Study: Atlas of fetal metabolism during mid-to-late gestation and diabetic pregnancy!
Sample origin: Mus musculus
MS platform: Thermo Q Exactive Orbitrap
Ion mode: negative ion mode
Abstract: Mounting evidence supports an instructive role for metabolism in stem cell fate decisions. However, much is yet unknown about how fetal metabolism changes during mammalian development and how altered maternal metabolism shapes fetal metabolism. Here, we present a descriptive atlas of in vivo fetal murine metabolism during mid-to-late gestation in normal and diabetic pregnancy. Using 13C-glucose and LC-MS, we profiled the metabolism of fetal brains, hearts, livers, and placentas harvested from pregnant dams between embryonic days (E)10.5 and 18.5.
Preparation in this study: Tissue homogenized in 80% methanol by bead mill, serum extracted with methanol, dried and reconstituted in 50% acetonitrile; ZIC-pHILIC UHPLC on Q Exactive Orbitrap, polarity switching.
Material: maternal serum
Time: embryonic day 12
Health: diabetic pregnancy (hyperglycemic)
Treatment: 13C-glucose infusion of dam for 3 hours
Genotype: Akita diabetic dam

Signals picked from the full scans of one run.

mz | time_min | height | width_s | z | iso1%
279.067 | 12.64 | 9.6e4 | 30 | 1 | 10
695.437 | 12.64 | 7.7e4 | 17 | 1 | 35
156.076 | 12.64 | 6.7e4 | 20 | - | -
373.064 | 12.64 | 6.7e4 | 27 | 1 | 15
565.290 | 12.64 | 5.9e4 | 20 | - | -
467.173 | 12.64 | 5.4e4 | 23 | 1 | 18
619.302 | 12.64 | 4.3e4 | 17 | - | -
251.093 | 12.64 | 4.0e4 | 24 | - | -
355.054 | 12.64 | 3.9e4 | 27 | - | -
717.419 | 12.64 | 3.0e4 | 13 | - | -
558.301 | 12.64 | 2.8e4 | 20 | - | -
475.161 | 12.64 | 2.7e4 | 24 | - | -
641.285 | 12.64 | 2.6e4 | 17 | - | -
583.325 | 12.64 | 2.5e4 | 13 | - | -
391.166 | 12.64 | 2.5e4 | 20 | - | -
407.152 | 12.64 | 2.4e4 | 20 | - | -
295.041 | 12.64 | 2.3e4 | 30 | - | -
485.024 | 12.64 | 2.3e4 | 27 | - | -
273.060 | 12.64 | 2.0e4 | 27 | - | -
380.904 | 12.64 | 2.0e4 | 95 | - | -
395.046 | 12.64 | 1.9e4 | 27 | - | -
329.070 | 12.64 | 1.9e4 | 27 | - | -
433.172 | 12.64 | 1.8e4 | 13 | - | -
435.168 | 12.64 | 1.7e4 | 17 | - | -
529.164 | 12.64 | 1.4e4 | 17 | - | -
547.175 | 12.64 | 1.4e4 | 13 | - | -
417.028 | 12.64 | 1.3e4 | 24 | - | -
587.271 | 12.64 | 1.3e4 | 13 | - | -
569.158 | 12.64 | 1.3e4 | 17 | - | -
293.050 | 12.64 | 1.3e4 | 24 | - | -
215.080 | 12.64 | 1.2e4 | 17 | - | -
663.266 | 12.64 | 1.2e4 | 13 | - | -
182.990 | 12.70 | 8.4e4 | 108 | - | -
182.896 | 12.70 | 7.8e4 | 27 | - | -
211.059 | 12.70 | 6.7e4 | 27 | - | -
213.083 | 12.70 | 6.5e4 | 30 | - | -
173.081 | 12.70 | 4.0e4 | 13 | - | -
182.946 | 12.70 | 2.9e4 | 27 | - | -
173.088 | 12.70 | 2.5e4 | 17 | - | -
455.012 | 12.70 | 2.4e4 | 33 | - | -
407.047 | 12.70 | 2.0e4 | 27 | - | -
173.134 | 12.70 | 2.0e4 | 20 | - | -
173.116 | 12.70 | 1.5e4 | 37 | - | -
331.018 | 12.70 | 1.4e4 | 27 | - | -
372.068 | 12.70 | 1.4e4 | 20 | - | -
337.026 | 12.70 | 1.4e4 | 30 | - | -
453.029 | 12.70 | 1.3e4 | 23 | - | -
235.078 | 12.75 | 1.4e5 | 33 | 1 | 8
301.049 | 12.75 | 7.1e4 | 33 | - | -
315.043 | 12.75 | 4.6e4 | 33 | - | -
253.076 | 12.75 | 3.5e4 | 30 | - | -
887.302 | 12.75 | 3.4e4 | 20 | 2 | 92
184.986 | 12.75 | 3.0e4 | 51 | - | -
476.994 | 12.75 | 1.5e4 | 30 | - | -
317.023 | 12.75 | 1.4e4 | 27 | - | -
294.065 | 12.75 | 1.3e4 | 27 | - | -
319.047 | 12.80 | 1.6e4 | 30 | - | -
186.964 | 12.86 | 1.4e4 | 232 | - | -
317.873 | 12.91 | 2.7e4 | 21 | - | -
160.968 | 12.91 | 1.9e4 | 152 | - | -
383.212 | 12.91 | 1.4e4 | 14 | - | -
198.953 | 12.97 | 1.6e5 | 152 | - | -
185.026 | 12.97 | 2.4e4 | 17 | - | -
242.960 | 12.97 | 2.0e4 | 92 | - | -
196.974 | 12.97 | 1.5e4 | 14 | - | -
302.927 | 12.97 | 1.4e4 | 106 | - | -
187.119 | 13.03 | 6.3e5 | 20 | 1 | 7
112.936 | 13.03 | 2.8e5 | 17 | - | -
209.100 | 13.03 | 1.0e5 | 24 | - | -
164.982 | 13.03 | 2.9e4 | 106 | - | -
249.093 | 13.03 | 2.4e4 | 24 | - | -
300.902 | 13.03 | 1.7e4 | 116 | - | -
315.065 | 13.03 | 1.4e4 | 17 | - | -
264.942 | 13.03 | 1.4e4 | 45 | - | -
220.935 | 13.09 | 8.2e4 | 119 | - | -
182.898 | 13.09 | 7.3e4 | 21 | - | -
197.956 | 13.09 | 4.1e4 | 145 | - | -
138.986 | 13.09 | 3.6e4 | 134 | - | -
307.078 | 13.09 | 2.2e4 | 20 | - | -
285.096 | 13.09 | 1.9e4 | 20 | - | -
293.083 | 13.09 | 1.7e4 | 21 | - | -
163.986 | 13.09 | 1.5e4 | 100 | - | -
241.964 | 13.09 | 1.3e4 | 48 | - | -
338.885 | 13.09 | 1.2e4 | 73 | - | -
275.934 | 13.15 | 2.7e4 | 108 | - | -
360.867 | 13.15 | 1.3e4 | 77 | - | -
94.991 | 13.20 | 1.6e5 | 48 | - | -
258.920 | 13.20 | 1.0e5 | 183 | - | -
219.939 | 13.20 | 2.3e4 | 122 | - | -
182.938 | 13.26 | 7.5e4 | 28 | - | -
182.991 | 13.26 | 7.3e4 | 24 | - | -
183.026 | 13.26 | 5.2e4 | 38 | - | -
260.928 | 13.26 | 2.6e4 | 87 | - | -
358.879 | 13.26 | 2.5e4 | 80 | - | -
184.934 | 13.26 | 2.5e4 | 46 | - | -
277.930 | 13.26 | 1.9e4 | 118 | - | -
286.012 | 13.26 | 1.8e4 | 182 | - | -
221.935 | 13.26 | 1.1e4 | 62 | - | -
182.930 | 13.32 | 4.2e4 | 52 | - | -
196.927 | 13.32 | 2.7e4 | 179 | - | -
280.902 | 13.32 | 2.5e4 | 112 | - | -
174.916 | 13.32 | 1.7e4 | 197 | - | -
254.980 | 13.37 | 9.9e4 | 21 | - | -
182.955 | 13.37 | 8.7e4 | 121 | - | -
182.978 | 13.37 | 3.6e4 | 21 | - | -
136.960 | 13.37 | 3.5e4 | 193 | - | -
297.916 | 13.37 | 3.0e4 | 116 | - | -
360.886 | 13.37 | 1.8e4 | 123 | - | -
299.912 | 13.37 | 1.7e4 | 112 | - | -
288.986 | 13.37 | 1.4e4 | 14 | - | -
234.982 | 13.37 | 1.3e4 | 197 | - | -
114.932 | 13.37 | 1.2e4 | 158 | - | -
178.902 | 13.37 | 1.2e4 | 172 | - | -
94.991 | 13.44 | 1.9e5 | 14 | - | -
298.912 | 13.44 | 1.1e5 | 119 | - | -
257.923 | 13.44 | 2.6e4 | 162 | - | -
398.871 | 13.50 | 1.7e4 | 116 | - | -
182.897 | 13.55 | 7.9e4 | 28 | - | -
182.987 | 13.55 | 6.9e4 | 14 | - | -
320.894 | 13.55 | 4.5e4 | 116 | - | -
319.898 | 13.55 | 1.5e4 | 109 | - | -
136.948 | 13.67 | 2.4e4 | 179 | - | -
184.987 | 13.73 | 2.9e4 | 60 | - | -
127.050 | 13.73 | 1.4e4 | 370 | - | -
260.873 | 13.79 | 1.9e5 | 25 | - | -
398.822 | 13.79 | 7.6e4 | 32 | - | -
118.941 | 13.79 | 7.3e4 | 28 | - | -
282.854 | 13.79 | 5.8e4 | 28 | - | -
336.897 | 13.79 | 5.7e4 | 162 | 1 | 28
378.841 | 13.79 | 2.5e4 | 25 | - | -
358.849 | 13.79 | 2.5e4 | 28 | - | -
420.804 | 13.79 | 2.3e4 | 35 | - | -
335.901 | 13.79 | 2.0e4 | 118 | - | -
380.831 | 13.79 | 1.9e4 | 28 | - | -
276.846 | 13.79 | 1.8e4 | 25 | - | -
322.847 | 13.79 | 1.7e4 | 21 | - | -
471.960 | 13.79 | 1.6e4 | 21 | - | -
240.895 | 13.79 | 1.6e4 | 18 | - | -
342.864 | 13.79 | 1.6e4 | 18 | - | -
280.859 | 13.79 | 1.5e4 | 18 | - | -
298.828 | 13.79 | 1.1e4 | 18 | - | -
358.836 | 13.85 | 3.8e4 | 32 | - | -
252.923 | 13.85 | 3.1e4 | 39 | - | -
94.969 | 13.85 | 1.9e4 | 46 | - | -
198.907 | 13.85 | 1.6e4 | 28 | - | -
209.892 | 13.85 | 1.4e4 | 35 | - | -
234.912 | 13.85 | 1.2e4 | 39 | - | -
182.898 | 13.91 | 9.5e4 | 21 | - | -
183.026 | 13.91 | 6.0e4 | 32 | - | -
135.943 | 13.91 | 2.3e4 | 167 | - | -
291.082 | 13.91 | 2.3e4 | 28 | - | -
190.948 | 13.91 | 1.2e4 | 56 | - | -
94.991 | 13.96 | 2.6e5 | 32 | - | -
158.924 | 13.96 | 1.5e5 | 28 | - | -
178.914 | 13.96 | 2.1e4 | 32 | - | -
320.861 | 13.96 | 1.9e4 | 18 | - | -
384.802 | 13.96 | 1.8e4 | 21 | - | -
438.815 | 13.96 | 1.8e4 | 18 | - | -
380.819 | 13.96 | 1.7e4 | 25 | - | -
270.007 | 13.96 | 1.5e4 | 25 | - | -
438.802 | 13.96 | 1.5e4 | 25 | - | -
551.926 | 13.96 | 1.4e4 | 21 | - | -
218.897 | 13.96 | 1.4e4 | 21 | - | -
139.005 | 13.96 | 1.4e4 | 214 | - | -
360.825 | 13.96 | 1.3e4 | 28 | - | -
460.797 | 13.96 | 1.2e4 | 14 | - | -
340.838 | 14.03 | 1.7e5 | 25 | - | -
362.821 | 14.03 | 5.8e4 | 25 | - | -
356.812 | 14.03 | 1.7e4 | 18 | - | -
297.152 | 14.03 | 1.2e4 | 200 | - | -
422.830 | 14.03 | 1.1e4 | 18 | - | -
182.947 | 14.09 | 3.0e4 | 18 | - | -
411.088 | 14.09 | 2.2e4 | 106 | - | -
325.183 | 14.09 | 2.0e4 | 231 | - | -
484.877 | 14.09 | 1.9e4 | 60 | - | -
170.995 | 14.20 | 6.7e4 | 268 | - | -
343.062 | 14.26 | 1.5e4 | 181 | - | -
208.933 | 14.26 | 1.5e4 | 141 | - | -
215.046 | 14.26 | 1.2e4 | 179 | - | -
236.920 | 14.32 | 1.7e4 | 179 | - | -
236.172 | 14.32 | 1.2e4 | 310 | - | -
183.029 | 14.38 | 9.7e4 | 74 | - | -
95.004 | 14.38 | 2.1e4 | 71 | - | -
214.938 | 14.38 | 1.4e4 | 165 | - | -
416.831 | 14.44 | 1.8e4 | 130 | - | -
182.987 | 14.50 | 7.5e4 | 42 | - | -
184.932 | 14.50 | 3.2e4 | 64 | - | -
182.998 | 14.50 | 2.7e4 | 39 | - | -
94.969 | 14.50 | 2.0e4 | 39 | - | -
310.901 | 14.50 | 1.3e4 | 138 | - | -
79.955 | 14.55 | 1.2e4 | 316 | - | -
250.036 | 14.61 | 7.3e4 | 204 | - | -
154.946 | 14.73 | 7.7e4 | 169 | - | -
182.976 | 14.73 | 1.9e4 | 324 | - | -
408.888 | 14.73 | 1.9e4 | 138 | - | -
194.939 | 14.79 | 3.5e4 | 186 | - | -
206.045 | 14.85 | 8.7e4 | 200 | - | -
182.956 | 14.85 | 8.1e4 | 109 | - | -
232.923 | 14.85 | 6.6e4 | 158 | - | -
174.953 | 14.85 | 4.1e4 | 124 | - | -
176.941 | 14.85 | 3.7e4 | 194 | - | -
268.070 | 14.85 | 1.9e4 | 168 | - | -
406.901 | 14.91 | 1.3e5 | 127 | 1 | 21
183.030 | 14.91 | 7.3e4 | 18 | - | -
392.862 | 14.91 | 4.9e4 | 113 | 1 | 23
185.028 | 14.91 | 2.5e4 | 28 | - | -
158.974 | 14.91 | 2.0e4 | 186 | - | -
388.890 | 14.91 | 1.3e4 | 138 | - | -
234.925 | 14.91 | 1.2e4 | 179 | - | -
156.938 | 14.91 | 1.2e4 | 169 | - | -
372.913 | 14.91 | 1.1e4 | 134 | - | -
330.912 | 14.97 | 1.6e4 | 166 | - | -
498.825 | 14.97 | 1.5e4 | 120 | - | -
212.949 | 14.97 | 1.4e4 | 92 | - | -
156.947 | 14.97 | 1.3e4 | 190 | - | -
222.910 | 14.97 | 1.3e4 | 138 | - | -
182.896 | 15.02 | 7.8e4 | 84 | - | -
184.892 | 15.02 | 2.5e4 | 155 | - | -
152.982 | 15.02 | 1.4e4 | 99 | - | -
182.927 | 15.02 | 1.4e4 | 78 | - | -
172.975 | 15.02 | 1.1e4 | 95 | - | -
94.991 | 15.09 | 3.9e5 | 67 | - | -
235.952 | 15.09 | 2.5e4 | 95 | - | -
132.983 | 15.09 | 1.5e4 | 95 | - | -
184.989 | 15.14 | 2.6e4 | 28 | - | -
430.872 | 15.14 | 2.1e4 | 148 | - | -
250.947 | 15.20 | 2.6e5 | 152 | - | -
74.992 | 15.20 | 4.8e4 | 221 | - | -
252.943 | 15.20 | 2.2e4 | 138 | - | -
134.959 | 15.20 | 2.1e4 | 175 | - | -
372.875 | 15.20 | 2.0e4 | 113 | - | -
270.892 | 15.20 | 1.6e4 | 120 | - | -
198.948 | 15.20 | 1.6e4 | 131 | - | -
370.850 | 15.20 | 1.5e4 | 120 | - | -
330.858 | 15.20 | 1.4e4 | 127 | - | -
328.924 | 15.26 | 2.3e5 | 134 | 1 | 15
292.915 | 15.26 | 1.3e4 | 88 | - | -
152.970 | 15.26 | 1.1e4 | 162 | - | -
140.964 | 15.31 | 1.1e5 | 194 | 1 | 15
183.027 | 15.31 | 7.7e4 | 25 | - | -
173.956 | 15.31 | 6.5e4 | 169 | - | -
114.950 | 15.31 | 2.2e4 | 248 | - | -
94.969 | 15.31 | 2.1e4 | 60 | - | -
154.971 | 15.31 | 1.9e4 | 102 | - | -
234.931 | 15.31 | 1.8e4 | 113 | - | -
354.902 | 15.31 | 1.4e4 | 102 | - | -
232.936 | 15.31 | 1.3e4 | 113 | - | -
251.946 | 15.38 | 2.9e4 | 148 | - | -
315.884 | 15.38 | 2.3e4 | 123 | - | -
256.915 | 15.38 | 1.4e4 | 145 | - | -
254.930 | 15.38 | 1.2e4 | 92 | - | -
276.925 | 15.38 | 1.2e4 | 81 | - | -
118.007 | 15.38 | 1.1e4 | 148 | - | -
172.969 | 15.44 | 2.1e5 | 155 | - | -
314.885 | 15.44 | 1.3e5 | 141 | - | -
182.979 | 15.44 | 2.7e4 | 28 | - | -
175.932 | 15.44 | 1.3e4 | 21 | - | -
173.968 | 15.49 | 1.2e4 | 137 | - | -
232.948 | 15.49 | 1.2e4 | 102 | - | -
154.958 | 15.56 | 5.1e4 | 159 | - | -
414.843 | 15.56 | 4.5e4 | 116 | 1 | 24
436.824 | 15.56 | 1.9e4 | 85 | - | -
156.953 | 15.56 | 1.7e4 | 180 | - | -
181.957 | 15.56 | 1.4e4 | 116 | - | -
316.881 | 15.56 | 1.2e4 | 95 | - | -
94.991 | 15.61 | 4.6e5 | 32 | - | -
254.918 | 15.61 | 1.7e5 | 134 | - | -
184.895 | 15.61 | 2.1e4 | 85 | - | -
356.865 | 15.61 | 1.4e4 | 109 | - | -
105.934 | 15.61 | 1.2e4 | 310 | - | -
456.824 | 15.61 | 1.1e4 | 102 | - | -
194.951 | 15.67 | 1.1e5 | 120 | - | -
354.877 | 15.67 | 8.2e4 | 116 | - | -
336.867 | 15.67 | 5.0e4 | 131 | - | -
294.910 | 15.67 | 4.6e4 | 74 | - | -
94.976 | 15.67 | 1.1e4 | 127 | - | -
182.898 | 15.73 | 6.1e4 | 32 | - | -
272.018 | 15.73 | 2.9e4 | 197 | - | -
74.023 | 15.73 | 2.3e4 | 307 | - | -
386.845 | 15.73 | 1.2e4 | 53 | - | -
158.942 | 15.78 | 7.3e4 | 211 | - | -
96.976 | 15.78 | 6.6e4 | 378 | - | -
290.028 | 15.78 | 4.2e4 | 170 | - | -
276.900 | 15.78 | 2.9e4 | 88 | - | -
520.806 | 15.78 | 2.6e4 | 70 | - | -
290.887 | 15.78 | 1.4e4 | 25 | - | -
180.957 | 15.85 | 9.2e4 | 131 | - | -
255.917 | 15.85 | 1.7e4 | 131 | - | -
248.926 | 15.85 | 1.7e4 | 46 | - | -
262.903 | 15.85 | 1.7e4 | 95 | - | -
189.957 | 15.85 | 1.5e4 | 138 | - | -
420.850 | 15.85 | 1.5e4 | 131 | - | -
156.950 | 15.85 | 1.3e4 | 113 | - | -
376.859 | 15.91 | 5.9e4 | 67 | 1 | 15
280.881 | 15.91 | 1.3e4 | 116 | - | -
328.874 | 15.91 | 1.2e4 | 88 | - | -
437.823 | 15.91 | 1.1e4 | 28 | - | -
94.991 | 15.96 | 4.7e5 | 46 | - | -
224.914 | 15.96 | 7.8e4 | 134 | - | -
182.987 | 15.96 | 7.7e4 | 18 | - | -
316.892 | 15.96 | 2.3e4 | 46 | - | -
260.922 | 15.96 | 2.1e4 | 46 | - | -
442.829 | 15.96 | 1.7e4 | 56 | - | -
240.889 | 15.96 | 1.5e4 | 193 | - | -
542.788 | 15.96 | 1.5e4 | 38 | - | -
476.815 | 15.96 | 1.2e4 | 60 | - | -
206.910 | 15.96 | 1.2e4 | 92 | - | -
204.912 | 16.02 | 1.7e5 | 67 | - | -
246.929 | 16.02 | 1.0e5 | 74 | 1 | 15
312.010 | 16.02 | 5.7e4 | 63 | - | -
342.871 | 16.02 | 2.7e4 | 39 | - | -
320.889 | 16.02 | 1.8e4 | 28 | - | -
244.905 | 16.08 | 1.4e5 | 42 | - | -
234.944 | 16.08 | 4.8e4 | 50 | - | -
312.900 | 16.08 | 4.7e4 | 49 | - | -
377.981 | 16.08 | 4.3e4 | 42 | - | -
288.895 | 16.08 | 3.1e4 | 39 | - | -
460.840 | 16.08 | 2.8e4 | 42 | - | -
426.854 | 16.08 | 2.6e4 | 32 | - | -
343.869 | 16.08 | 1.9e4 | 25 | - | -
286.921 | 16.08 | 1.5e4 | 39 | - | -
310.876 | 16.14 | 1.2e5 | 39 | - | -
350.869 | 16.14 | 9.6e4 | 28 | - | -
264.907 | 16.14 | 6.1e4 | 42 | - | -
448.835 | 16.14 | 3.9e4 | 18 | - | -
368.866 | 16.14 | 3.9e4 | 18 | - | -
330.879 | 16.14 | 3.8e4 | 32 | - | -
352.893 | 16.14 | 3.7e4 | 63 | - | -
300.915 | 16.14 | 3.6e4 | 32 | - | -
482.823 | 16.14 | 3.2e4 | 32 | - | -
378.872 | 16.14 | 2.5e4 | 21 | - | -
429.836 | 16.14 | 2.5e4 | 18 | - | -
417.974 | 16.14 | 1.9e4 | 32 | - | -
483.945 | 16.14 | 1.8e4 | 21 | - | -
365.864 | 16.14 | 1.5e4 | 21 | - | -
418.845 | 16.14 | 1.5e4 | 28 | - | -
303.901 | 16.20 | 7.0e4 | 14 | - | -
336.887 | 16.20 | 5.9e4 | 14 | - | -
250.919 | 16.20 | 5.3e4 | 28 | - | -
370.871 | 16.20 | 4.8e4 | 28 | - | -
436.843 | 16.20 | 3.7e4 | 28 | - | -
421.848 | 16.20 | 3.1e4 | 14 | - | -
522.803 | 16.20 | 3.1e4 | 18 | - | -
474.830 | 16.20 | 3.0e4 | 11 | - | -
418.864 | 16.20 | 2.9e4 | 14 | - | -
283.905 | 16.20 | 2.9e4 | 18 | - | -
434.853 | 16.20 | 2.2e4 | 14 | - | -
239.928 | 16.20 | 2.2e4 | 14 | - | -
304.900 | 16.20 | 1.7e4 | 25 | - | -
94.982 | 16.20 | 1.5e4 | 109 | - | -
454.836 | 16.20 | 1.4e4 | 63 | - | -
373.883 | 16.26 | 7.5e4 | 14 | - | -
356.883 | 16.26 | 6.4e4 | 28 | - | -
452.850 | 16.26 | 5.7e4 | 20 | - | -
366.884 | 16.26 | 5.6e4 | 18 | - | -
409.865 | 16.26 | 5.0e4 | 14 | - | -
478.855 | 16.26 | 4.2e4 | 21 | - | -
442.850 | 16.26 | 4.2e4 | 14 | - | -
384.874 | 16.26 | 4.0e4 | 14 | - | -
346.887 | 16.26 | 3.8e4 | 14 | - | -
101.979 | 16.26 | 2.5e4 | 18 | - | -
432.856 | 16.26 | 2.4e4 | 14 | - | -
249.148 | 16.26 | 2.3e4 | 337 | - | -
331.892 | 16.26 | 1.8e4 | 14 | - | -
538.818 | 16.32 | 4.6e4 | 14 | - | -
399.868 | 16.32 | 4.0e4 | 17 | - | -
145.122 | 16.32 | 3.3e4 | 251 | - | -
588.790 | 16.32 | 2.1e4 | 14 | - | -
791.735 | 16.37 | 1.7e5 | 20 | - | -
844.718 | 16.37 | 1.2e5 | 24 | - | -
683.436 | 16.37 | 1.1e5 | 24 | - | -
696.773 | 16.37 | 1.0e5 | 24 | - | -
707.766 | 16.37 | 9.7e4 | 17 | - | -
789.399 | 16.37 | 9.5e4 | 24 | - | -
817.393 | 16.37 | 4.9e4 | 14 | - | -
666.777 | 16.37 | 3.8e4 | 14 | - | -
754.078 | 16.43 | 1.2e5 | 20 | - | -
897.701 | 16.43 | 1.0e5 | 20 | - | -
183.028 | 16.43 | 9.7e4 | 58 | - | -
983.666 | 16.43 | 8.5e4 | 24 | - | -
749.757 | 16.43 | 7.1e4 | 20 | - | -
739.256 | 16.43 | 4.2e4 | 14 | - | -
112.984 | 16.43 | 3.4e4 | 397 | - | -
100.996 | 16.49 | 3.9e5 | 17 | - | -
82.973 | 16.49 | 3.6e5 | 10 | - | -
134.984 | 16.49 | 1.4e5 | 36 | - | -
166.948 | 16.49 | 1.4e5 | 23 | - | -
877.702 | 16.49 | 1.2e5 | 20 | - | -
182.955 | 16.49 | 8.8e4 | 186 | - | -
855.721 | 16.49 | 5.8e4 | 24 | - | -
100.978 | 16.49 | 5.2e4 | 23 | - | -
160.963 | 16.49 | 5.1e4 | 24 | - | -
122.929 | 16.54 | 6.0e5 | 13 | - | -
188.928 | 16.54 | 5.4e5 | 16 | - | -
188.870 | 16.54 | 5.0e5 | 20 | - | -
100.956 | 16.54 | 4.3e5 | 20 | - | -
122.961 | 16.54 | 4.0e5 | 16 | - | -
228.840 | 16.54 | 3.9e5 | 26 | - | -
101.010 | 16.54 | 3.3e5 | 33 | - | -
654.784 | 16.54 | 2.3e5 | 27 | - | -
